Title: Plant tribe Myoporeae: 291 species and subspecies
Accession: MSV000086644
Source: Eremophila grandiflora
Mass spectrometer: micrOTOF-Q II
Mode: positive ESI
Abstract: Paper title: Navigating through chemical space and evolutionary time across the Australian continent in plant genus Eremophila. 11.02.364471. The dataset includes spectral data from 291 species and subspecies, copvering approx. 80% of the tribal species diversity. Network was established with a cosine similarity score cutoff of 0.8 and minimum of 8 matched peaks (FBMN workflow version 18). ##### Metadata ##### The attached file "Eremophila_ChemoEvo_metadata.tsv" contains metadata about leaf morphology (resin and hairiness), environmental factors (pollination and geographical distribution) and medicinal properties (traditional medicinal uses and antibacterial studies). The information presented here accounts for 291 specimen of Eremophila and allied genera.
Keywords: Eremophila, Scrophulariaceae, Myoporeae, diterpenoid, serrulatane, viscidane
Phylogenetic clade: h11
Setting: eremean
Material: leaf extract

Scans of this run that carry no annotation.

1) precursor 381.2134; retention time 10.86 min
#m/z,RelativeIntensity
81.0692,31
93.0692,37
99.0804,25
107.0854,73
109.0641,34
121.1010,38
123.1165,53
133.1017,57
137.0595,99
147.1169,26
151.1122,27
165.0544,100
169.0866,38
171.1165,28
183.0642,37
189.1270,25
267.1727,31
285.1847,85
303.1939,48
313.1796,68
331.1887,86
332.1917,24

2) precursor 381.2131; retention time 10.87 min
#m/z,RelativeIntensity
81.0694,33
93.0702,31
99.0796,29
107.0858,66
109.0646,27
121.1007,35
123.1172,50
133.1006,62
137.0598,100
151.1112,32
165.0550,96
169.0866,35
171.1168,24
175.1115,27
183.0649,30
267.1733,39
285.1841,94
295.1680,23
303.1951,47
313.1790,67
331.1898,87
363.2145,26

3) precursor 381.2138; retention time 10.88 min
#m/z,RelativeIntensity
81.0695,30
93.0694,32
99.0800,29
107.0855,68
109.0648,30
121.1005,32
123.1165,48
133.1000,56
137.0598,100
151.1136,26
165.0550,91
169.0871,35
171.1165,25
175.1119,24
183.0646,33
189.1270,29
267.1732,33
285.1845,81
303.1942,47
313.1805,55
331.1898,76
363.2173,26

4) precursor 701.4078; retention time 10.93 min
#m/z,RelativeIntensity
287.2032,3
289.2162,13
305.2099,4
315.1977,7
316.1955,2
333.2054,100
334.2100,22
335.2112,2
351.2156,71
352.2173,15
353.2206,2

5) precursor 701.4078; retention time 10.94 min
#m/z,RelativeIntensity
123.1165,3
287.2030,4
289.2162,11
290.2196,3
305.2078,3
315.1920,10
316.1993,3
333.2054,100
334.2085,21
335.2121,3
351.2171,69
352.2178,16
353.2162,2

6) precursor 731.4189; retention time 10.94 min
#m/z,RelativeIntensity
245.1613,3
259.1685,8
260.1674,3
273.1506,4
289.2209,4
305.1793,8
313.1800,5
315.1902,5
317.2036,8
327.1898,4
331.1952,4
333.2042,38
334.2093,7
345.2108,26
346.2041,8
351.2154,31
352.2259,8
363.2184,100
364.2214,21
365.2318,14
381.2284,57
382.2329,16

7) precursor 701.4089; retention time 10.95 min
#m/z,RelativeIntensity
123.1195,2
287.1968,4
289.2180,13
290.2188,3
297.1840,2
305.2072,4
315.1954,9
333.2059,100
334.2074,17
335.2088,3
351.2143,80
352.2192,19
353.2144,2

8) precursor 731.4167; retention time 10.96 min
#m/z,RelativeIntensity
123.1174,3
245.1514,3
259.1667,11
267.1674,3
289.2120,7
305.1748,6
313.1756,7
317.2111,6
331.1875,8
333.2038,40
334.2081,9
345.2056,30
346.2097,5
347.2146,3
349.2018,5
351.2148,31
352.2227,9
363.2169,100
364.2169,27
365.2268,10
381.2285,54
382.2321,12

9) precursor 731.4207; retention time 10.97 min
#m/z,RelativeIntensity
227.1431,4
259.1732,9
273.1479,4
289.2188,4
305.1698,6
313.1796,11
313.2466,4
317.2065,4
327.1891,4
331.1861,8
333.2012,30
334.2064,11
345.2065,21
346.2023,6
347.2101,6
351.2119,34
352.2173,10
363.2162,100
364.2149,24
365.2316,8
381.2258,56
382.2270,10

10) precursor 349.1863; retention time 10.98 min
#m/z,RelativeIntensity
81.0691,29
93.0693,48
95.0858,47
107.0867,63
109.1017,58
121.1015,37
123.1166,43
133.0996,36
135.1174,45
147.1151,39
149.1320,32
151.0755,31
159.1150,32
161.0952,32
163.1100,29
173.1315,54
269.1907,38
287.2009,100
289.2144,54
297.1848,39
315.1948,71
333.2064,47

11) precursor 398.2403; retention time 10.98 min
#m/z,RelativeIntensity
81.0698,20
107.0876,30
121.1015,29
123.1170,74
133.1015,25
149.0949,24
165.1233,37
199.1501,20
225.1192,19
239.1836,19
267.1731,38
285.1857,75
286.1873,25
295.1650,25
303.1989,38
305.1680,21
313.1788,81
331.1892,67
332.1957,19
345.2037,38
349.1973,100
363.2166,24

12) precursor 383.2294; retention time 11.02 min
#m/z,RelativeIntensity
81.0701,48
105.0707,41
107.0852,100
121.1010,45
123.0797,43
123.1168,76
133.1002,58
147.1155,48
149.0981,38
151.0756,66
159.1167,45
161.1320,41
171.1170,57
173.1289,39
179.0710,46
285.1849,68
286.1875,38
287.2001,67
303.1959,51
313.1803,54
315.1977,54
331.1867,58

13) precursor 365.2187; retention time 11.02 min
#m/z,RelativeIntensity
81.0701,21
93.0687,17
95.0860,17
107.0834,33
111.0802,16
119.0843,21
121.1012,23
123.0787,26
123.1162,19
147.1124,17
151.0757,51
158.9373,17
173.1315,35
175.1179,20
189.1252,18
251.1715,17
269.1877,33
287.2025,44
289.2101,34
297.1793,49
315.1945,47
333.2060,100

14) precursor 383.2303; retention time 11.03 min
#m/z,RelativeIntensity
81.0692,37
95.0854,31
107.0851,100
119.0848,32
121.1019,30
123.0798,48
123.1173,47
131.0849,31
133.1010,71
135.1176,31
147.1153,33
151.0746,94
163.1115,48
173.1328,41
179.0704,67
269.1888,35
285.1844,41
287.2025,66
297.1827,29
315.1987,39
331.1915,33
333.2064,35

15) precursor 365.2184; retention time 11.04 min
#m/z,RelativeIntensity
81.0691,26
95.0818,25
107.0845,78
109.1015,20
119.0817,20
133.0983,21
145.0984,24
147.1173,20
151.0740,44
159.1165,22
173.1331,44
175.1102,24
179.0691,29
189.1261,23
191.1413,20
241.1925,27
269.1903,32
287.1994,81
289.2119,36
297.1840,36
315.1969,39
333.2045,100

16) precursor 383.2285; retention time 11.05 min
#m/z,RelativeIntensity
93.0695,54
95.0844,39
107.0853,100
109.1005,32
119.0849,40
121.1030,40
123.0791,47
133.1000,61
147.1185,37
151.0762,100
159.1157,34
173.1325,62
175.1138,32
179.0697,62
179.1069,30
189.1253,30
251.1797,34
269.1861,59
287.2020,91
297.1823,51
315.1938,42
333.2073,44

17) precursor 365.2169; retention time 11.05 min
#m/z,RelativeIntensity
93.0686,25
95.0841,22
107.0849,50
109.0638,20
109.0978,27
121.1002,18
123.0799,21
123.1144,23
135.1168,19
147.1160,29
151.0737,37
159.1155,26
173.1327,34
179.0725,16
191.1418,17
241.1957,23
269.1915,30
287.2002,69
289.2165,33
297.1811,30
315.1946,54
333.2050,100

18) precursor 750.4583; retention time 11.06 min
#m/z,RelativeIntensity
315.1933,8
333.2063,13
334.2072,4
347.2239,28
348.2209,6
351.2157,34
352.2183,8
363.2088,5
364.2111,2
365.2321,55
366.2336,10
367.2235,4
368.2423,24
369.2499,4
381.2235,16
382.2345,4
383.2434,100
384.2430,19
385.2472,3
398.2496,6
399.2379,5
400.2645,13

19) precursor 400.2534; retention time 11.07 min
#m/z,RelativeIntensity
81.0706,30
95.0486,42
95.0845,49
105.0683,31
107.0854,78
121.1007,100
147.1171,31
151.0743,44
165.1281,64
175.1088,43
179.0704,35
183.1344,34
193.1217,98
194.1264,29
269.1929,48
287.2032,51
297.1828,41
303.1971,42
305.2136,30
315.1953,58
333.2072,73
347.2173,32

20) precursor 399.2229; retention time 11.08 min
#m/z,RelativeIntensity
95.0503,20
107.0849,39
121.1019,51
135.0789,23
147.1165,26
149.1327,18
151.0757,18
165.1321,35
175.1117,35
179.0667,19
183.1367,28
193.1212,100
285.1816,23
287.2020,45
297.1846,20
303.1945,26
305.2078,20
313.1823,21
315.1919,46
331.1864,35
333.2061,57
363.2169,18

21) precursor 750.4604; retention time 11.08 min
#m/z,RelativeIntensity
211.1316,4
315.1956,8
333.2040,15
345.2094,4
347.2215,30
348.2270,10
351.2141,41
352.2240,10
363.2173,7
365.2321,54
366.2410,15
368.2435,19
369.2581,7
381.2294,16
382.2408,6
383.2435,100
384.2519,21
385.2437,4
398.2529,6
399.2464,7
400.2694,11
401.2715,5

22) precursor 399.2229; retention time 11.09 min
#m/z,RelativeIntensity
95.0474,27
107.0857,30
121.1023,55
123.1170,19
133.0998,16
135.0801,15
147.1132,27
151.0748,28
165.1257,34
175.1143,24
183.1383,21
193.1199,100
211.1342,14
269.1886,15
285.1855,14
287.2003,34
297.1756,14
303.1913,27
313.1817,18
315.1915,31
331.1898,23
333.2066,22

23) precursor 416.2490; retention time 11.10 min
#m/z,RelativeIntensity
95.0487,9
107.0838,9
121.1021,43
123.1146,10
135.0826,11
139.0750,11
147.1180,10
149.1339,13
165.1269,40
175.1114,18
183.1377,21
193.1226,100
194.1281,18
211.1335,38
285.1810,17
286.1847,9
287.1905,7
303.1936,23
313.1837,14
331.1907,16
363.2108,31
364.2162,14

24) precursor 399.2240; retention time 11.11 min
#m/z,RelativeIntensity
93.0704,14
107.0862,27
121.1018,59
135.0787,16
147.1188,17
149.1320,15
151.0745,35
165.1268,35
173.1332,15
175.1117,20
191.1385,13
193.1200,100
211.1370,13
269.1942,12
285.1814,24
287.2010,32
303.1944,24
313.1819,15
315.2012,22
331.1858,23
333.2036,15
363.2187,21

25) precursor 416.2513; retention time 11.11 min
#m/z,RelativeIntensity
93.0695,11
95.0496,14
121.1011,31
123.1133,9
135.0774,11
147.1158,17
149.1319,7
165.1284,31
175.1086,13
183.1378,23
193.1242,100
194.1242,21
211.1333,30
285.1834,10
303.1949,13
304.2009,10
313.1762,12
331.1929,22
345.2060,7
363.2170,34
364.2091,8
381.2282,13

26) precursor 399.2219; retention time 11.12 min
#m/z,RelativeIntensity
93.0690,22
95.0495,30
107.0859,28
121.1012,61
123.1180,22
151.1083,17
165.1261,49
175.1148,21
179.0710,15
183.1318,32
193.1233,100
194.1265,19
211.1323,21
285.1860,25
287.2013,35
303.1935,25
305.1956,17
313.1807,21
315.1926,25
331.1868,21
333.2020,27
347.2167,21

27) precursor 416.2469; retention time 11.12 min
#m/z,RelativeIntensity
95.0532,8
107.0854,11
121.1009,42
135.0778,15
137.1322,7
147.1147,13
149.1312,7
165.1279,37
175.1111,12
183.1378,41
193.1231,100
194.1253,16
194.1620,9
211.1315,33
285.1859,11
286.1877,7
303.1965,17
313.1778,13
331.1925,16
349.1942,8
363.2200,17
381.2335,15

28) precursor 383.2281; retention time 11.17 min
#m/z,RelativeIntensity
81.0687,35
93.0700,52
107.0855,100
109.0640,34
119.0848,43
123.0791,37
123.1158,58
133.1007,82
135.0789,36
137.0600,66
145.1000,42
151.0766,75
151.1099,63
165.0552,33
169.0880,35
173.1304,55
179.0684,66
179.1041,49
269.1895,37
285.1855,34
287.1978,75
315.1973,36

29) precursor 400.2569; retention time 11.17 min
#m/z,RelativeIntensity
107.0843,45
121.1010,25
133.0990,24
135.1143,25
151.0747,40
151.1066,29
161.1310,21
169.0870,42
173.1327,28
179.0705,57
179.1053,34
207.0990,42
251.1783,26
269.1878,45
287.1998,75
288.1999,22
297.1846,42
315.1928,100
316.1966,21
329.2112,28
333.2019,45
347.2195,34

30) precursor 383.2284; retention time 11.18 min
#m/z,RelativeIntensity
81.0696,43
107.0853,100
109.1014,41
119.0849,36
121.1000,38
123.0817,38
123.1166,37
133.1016,70
135.1158,37
137.0591,64
145.1008,37
151.0748,81
151.1102,65
163.1109,38
169.0895,39
173.1334,55
179.0700,68
179.1047,71
269.1882,51
287.1986,75
297.1877,43
315.1944,62

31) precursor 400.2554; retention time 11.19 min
#m/z,RelativeIntensity
107.0852,49
123.1168,19
133.1017,26
151.0759,37
151.1118,28
163.1454,19
169.0877,40
173.1312,38
179.0706,60
179.1052,39
191.1425,20
207.1034,23
251.1761,25
269.1883,38
287.1989,70
297.1850,50
301.2147,21
305.2096,22
315.1949,100
316.1968,23
333.2074,45
347.2216,40

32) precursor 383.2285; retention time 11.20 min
#m/z,RelativeIntensity
81.0692,29
93.0701,43
107.0855,100
121.1002,36
123.0796,43
123.1157,30
133.1019,60
135.1161,30
137.0589,52
147.1167,39
151.0757,84
151.1097,50
159.1169,30
161.0939,29
163.1109,39
173.1328,63
179.0709,55
179.1046,74
269.1877,57
287.2003,74
297.1849,39
315.1949,49

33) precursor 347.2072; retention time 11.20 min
#m/z,RelativeIntensity
79.0540,22
81.0691,28
93.0686,18
95.0870,20
107.0867,61
109.0650,17
109.0999,28
119.0868,35
121.1066,20
123.0810,36
131.0823,39
133.1003,35
137.0612,29
145.1007,40
151.0748,100
159.1159,17
161.1323,23
169.0882,36
173.1331,86
251.1796,48
287.2098,28
315.1974,30

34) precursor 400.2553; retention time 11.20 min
#m/z,RelativeIntensity
81.0694,20
107.0851,58
121.1017,19
123.0820,23
133.1009,29
151.0749,53
151.1098,34
169.0847,46
173.1331,46
179.0712,52
179.1035,50
207.1019,30
211.1387,22
251.1809,26
269.1901,46
287.1993,94
297.1843,49
315.1945,100
316.2002,27
329.2126,27
333.2036,59
347.2217,47

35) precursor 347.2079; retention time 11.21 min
#m/z,RelativeIntensity
105.0699,23
107.0838,42
109.0627,35
119.0854,20
121.1015,22
123.0795,37
131.0844,32
133.1008,25
135.1149,21
137.0644,30
145.1017,26
147.1162,24
151.0760,100
159.1178,24
169.0861,37
173.1329,87
179.0712,21
251.1784,27
269.1895,29
287.1967,37
297.1852,25
315.1946,31

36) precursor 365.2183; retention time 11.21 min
#m/z,RelativeIntensity
95.0863,24
107.0850,55
109.1005,22
121.1006,25
123.0810,41
133.1024,31
135.1191,25
137.0598,37
145.1008,23
151.0748,100
151.1112,32
159.1135,27
169.0873,31
173.1324,58
175.1084,23
179.0719,64
179.1025,50
207.1019,29
251.1817,32
269.1894,26
287.2005,41
315.1932,30

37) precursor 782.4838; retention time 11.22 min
#m/z,RelativeIntensity
315.1900,3
329.2063,3
333.2011,3
347.2216,14
348.2230,4
365.2296,14
366.2386,4
381.2203,4
383.2417,100
384.2468,21
385.2453,3
400.2696,21
401.2756,5
403.2072,2

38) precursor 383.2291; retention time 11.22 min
#m/z,RelativeIntensity
81.0692,34
93.0699,40
107.0855,99
109.1018,35
121.1010,40
123.0808,42
133.1008,64
135.1156,36
137.0592,39
147.1168,36
151.0755,78
151.1101,56
163.1117,39
173.1316,62
179.0708,77
179.1052,74
251.1801,30
269.1879,60
287.1989,100
297.1829,41
315.1955,53
333.2068,35

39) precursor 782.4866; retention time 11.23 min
#m/z,RelativeIntensity
289.1749,2
315.1941,2
333.2057,3
347.2194,16
348.2224,5
365.2323,12
366.2411,2
381.2240,2
383.2423,100
384.2455,22
385.2469,2
400.2687,21
401.2736,5

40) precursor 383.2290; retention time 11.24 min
#m/z,RelativeIntensity
81.0693,30
93.0697,33
107.0854,100
123.0801,40
133.1011,60
135.1166,33
137.0603,30
145.1005,29
147.1173,26
151.0748,75
151.1084,49
163.1113,32
169.0878,27
173.1315,63
179.0702,66
179.1039,72
241.1948,28
251.1781,27
269.1901,42
287.2014,64
297.1852,39
315.1939,52

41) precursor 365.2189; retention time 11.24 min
#m/z,RelativeIntensity
93.0715,38
95.0865,28
107.0859,70
109.0640,45
119.0838,44
121.1002,29
123.0800,55
131.0874,31
133.1006,63
137.0594,59
151.0762,100
163.1111,36
169.0843,46
173.1310,88
179.0700,94
179.1054,77
185.1302,34
251.1832,40
269.1879,49
287.1992,74
297.1827,41
315.1934,59

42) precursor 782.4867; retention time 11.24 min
#m/z,RelativeIntensity
315.1937,3
329.2098,2
333.2042,4
347.2198,15
348.2255,2
365.2338,13
366.2321,5
381.2333,3
383.2420,100
384.2458,20
385.2506,3
400.2694,17
401.2724,6

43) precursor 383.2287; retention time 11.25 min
#m/z,RelativeIntensity
93.0699,32
107.0855,100
119.0861,31
121.1005,29
123.0799,42
133.1009,62
135.1154,29
137.0598,35
145.1019,30
147.1162,32
151.0755,85
151.1096,59
159.1169,32
163.1119,35
173.1316,68
179.0709,73
179.1054,71
269.1893,54
287.1987,86
297.1869,34
315.1954,53
333.2056,36

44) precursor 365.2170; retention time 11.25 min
#m/z,RelativeIntensity
81.0692,26
93.0696,46
105.0696,42
107.0841,72
109.0635,26
119.0850,27
121.0990,27
123.0835,30
133.1026,50
137.0580,32
145.1016,36
147.1168,30
151.0754,100
151.1061,44
161.1284,29
169.0855,54
173.1339,67
179.0709,40
179.1060,43
251.1765,29
269.1900,29
287.2007,42

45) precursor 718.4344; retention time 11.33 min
#m/z,RelativeIntensity
169.1167,2
259.1948,2
301.1611,2
333.2052,32
334.2126,8
335.2021,4
337.1955,2
351.2175,100
352.2194,21
353.2197,6
354.2346,2
355.1860,2
368.2458,37
369.2463,7
683.2388,2
686.7220,2

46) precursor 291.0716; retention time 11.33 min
#m/z,RelativeIntensity
79.0519,5
107.0791,4
117.0432,4
135.0460,20
136.0303,4
136.0528,8
159.0425,5
174.0704,15
175.0717,6
176.0767,7
185.0579,12
187.0725,6
213.0542,4
217.0853,100
218.0832,9
230.0622,18
231.0598,9
245.0858,18
273.0801,6

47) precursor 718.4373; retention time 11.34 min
#m/z,RelativeIntensity
169.1182,3
181.1349,3
231.1578,3
277.1324,3
289.2143,3
315.2056,3
327.2530,3
332.2628,3
333.2040,24
334.2072,6
335.2170,5
349.1954,3
351.2173,100
352.2226,23
352.2842,4
353.2210,2
368.2430,36
369.2461,6
371.2003,2
538.4990,2
699.4208,3
703.4395,2

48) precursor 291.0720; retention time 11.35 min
#m/z,RelativeIntensity
79.0527,2
133.0977,3
135.0451,42
136.0435,3
174.0654,9
175.0726,12
181.1279,2
185.0603,15
186.0587,3
187.0695,5
189.0809,4
202.0566,6
203.0875,3
217.0856,100
218.0866,8
230.0575,24
231.0610,5
231.1015,3
241.0488,2
245.0786,18
246.0692,3
273.0799,6

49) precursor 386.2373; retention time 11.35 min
#m/z,RelativeIntensity
67.0536,3
99.0477,2
107.0845,5
109.1016,40
113.0982,3
123.1123,3
127.1110,100
128.1172,8
133.0996,2
151.1096,3
153.0936,3
173.1302,3
255.1676,3
257.2240,3
273.1838,4
275.1945,3
297.1951,3
315.1877,13
316.2012,4
319.1921,3
333.2026,14
334.2101,4

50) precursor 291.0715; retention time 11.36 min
#m/z,RelativeIntensity
107.0439,2
134.1205,2
135.0432,30
136.0455,4
151.0629,2
159.0425,2
162.1296,2
174.0656,15
175.0702,14
175.1183,3
185.0604,10
186.0715,2
187.0407,3
187.0740,8
189.0921,4
217.0856,100
218.0890,11
230.0573,23
231.0604,3
245.0816,21
246.0799,4
273.0787,6

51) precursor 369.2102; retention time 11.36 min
#m/z,RelativeIntensity
81.0682,9
93.0729,9
95.0872,10
109.1021,75
123.1137,15
127.1114,100
128.1156,14
135.1171,10
147.1206,10
159.1129,9
163.1084,14
173.1332,18
271.2060,9
287.1985,29
289.2135,18
290.2198,9
297.1846,17
305.2130,9
315.2015,25
316.2034,12
333.2046,64
334.2052,14

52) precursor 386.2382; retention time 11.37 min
#m/z,RelativeIntensity
67.0530,4
83.0816,2
85.0690,2
109.1001,36
110.1009,4
113.0949,5
123.1162,3
127.1118,100
128.1151,8
163.1123,2
167.1014,3
191.1415,3
255.2204,2
269.1836,2
273.1860,3
291.1951,3
303.2101,3
305.3242,3
315.1924,12
333.2062,19
334.1989,6
351.2108,3

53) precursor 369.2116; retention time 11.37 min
#m/z,RelativeIntensity
81.0697,6
93.0679,9
95.0865,8
107.0884,9
109.1003,71
119.0884,6
123.1152,7
127.1118,100
128.1175,8
135.1175,8
147.1132,6
151.1080,9
163.1124,7
171.1150,8
173.1308,14
269.1877,8
287.2013,14
289.2146,9
297.1933,8
315.1906,29
333.2091,41
334.2041,11

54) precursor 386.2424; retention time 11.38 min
#m/z,RelativeIntensity
83.0887,2
95.0884,3
107.0822,3
109.1015,32
110.1066,3
113.0936,6
123.1156,4
127.1115,100
128.1159,16
140.1088,2
149.0984,2
163.1111,3
173.1386,4
237.1715,2
273.1853,3
287.2021,3
301.1838,4
302.1769,3
315.1953,9
316.1982,2
333.2035,10
334.2255,2

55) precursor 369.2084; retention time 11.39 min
#m/z,RelativeIntensity
83.0843,6
95.0844,18
107.0849,10
109.1006,61
113.0940,10
119.0865,9
123.1160,7
127.1105,100
128.1165,8
153.0874,5
153.1166,7
165.0895,6
173.1274,10
199.1434,5
219.1360,7
241.1890,6
287.2109,7
288.1964,8
289.2169,7
297.1828,6
315.2006,17
333.2078,27

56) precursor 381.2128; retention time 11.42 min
#m/z,RelativeIntensity
95.0852,36
107.0852,50
109.0981,25
119.0858,27
121.1005,23
123.0782,42
133.0982,38
135.0787,23
151.0745,71
161.0951,45
179.0716,36
207.1057,22
239.1754,27
249.1668,28
267.1731,51
269.1918,21
285.1854,100
287.1981,29
295.1660,30
303.1961,37
313.1817,33
331.1888,48

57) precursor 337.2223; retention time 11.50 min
#m/z,RelativeIntensity
69.0700,47
81.0703,95
83.0849,80
93.0685,65
95.0848,100
97.1006,43
105.0692,49
107.0860,74
109.1013,92
119.0851,48
121.1022,82
123.1146,79
133.0992,77
135.1169,57
145.1003,37
147.1152,84
149.1334,39
161.1315,41
173.1289,39
231.1378,38
301.2131,50
319.2247,39

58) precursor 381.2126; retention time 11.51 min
#m/z,RelativeIntensity
81.0714,30
93.0686,38
107.0848,51
109.0653,28
121.0999,33
123.0783,42
123.1154,30
133.1004,79
137.0591,100
147.1180,30
149.1310,32
151.0751,65
159.1197,27
165.0536,34
175.1090,27
179.0686,38
183.1109,34
239.1785,36
267.1753,37
285.1834,63
313.1763,35
331.1881,35

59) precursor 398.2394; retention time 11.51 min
#m/z,RelativeIntensity
93.0683,33
105.0717,26
107.0845,51
121.1001,27
123.0799,47
133.1009,74
137.0603,50
147.1167,25
149.1300,25
151.0758,39
175.1083,37
193.1255,31
267.1772,38
285.1818,74
295.1652,32
303.1944,36
313.1791,62
315.1953,34
331.1911,100
333.2079,32
345.2050,37
363.2111,60

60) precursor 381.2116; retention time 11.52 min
#m/z,RelativeIntensity
93.0703,58
107.0857,71
119.0857,30
121.0988,41
123.0818,36
133.1013,97
137.0585,100
147.1157,28
151.0750,87
161.1306,26
165.0540,41
169.0850,27
171.1174,28
179.0701,32
183.0636,28
197.1316,35
239.1778,27
267.1736,41
285.1848,57
303.1997,31
313.1780,52
331.1913,58

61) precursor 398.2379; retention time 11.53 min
#m/z,RelativeIntensity
81.0674,30
93.0712,44
107.0853,36
121.1000,30
123.0799,39
133.1010,58
135.1150,22
137.0598,26
151.0779,58
193.1188,23
197.1322,30
239.1814,30
267.1729,38
285.1836,74
287.1971,23
303.1939,25
313.1764,68
331.1894,100
332.1926,23
333.2046,31
345.2086,29
363.2148,53

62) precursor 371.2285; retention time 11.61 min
#m/z,RelativeIntensity
81.0707,6
93.0680,15
95.0835,6
95.1199,7
107.0850,55
108.0864,7
109.1052,9
111.0802,12
119.0814,8
121.1047,9
123.1172,100
133.1004,19
135.1150,10
151.1119,38
153.0881,11
165.0895,8
169.1228,39
170.1265,6
199.1454,7
257.1897,14
275.1918,8
335.2344,11

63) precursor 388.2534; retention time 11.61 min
#m/z,RelativeIntensity
69.0049,5
93.0668,7
107.0848,49
109.0984,10
123.1167,100
124.1355,8
127.1111,19
128.1092,6
133.1001,6
151.1116,33
167.0991,7
169.1217,78
170.1245,11
171.1278,7
187.1091,6
235.1717,6
239.1210,5
247.1858,6
275.2086,6
289.2152,8
315.1849,12
335.2225,5
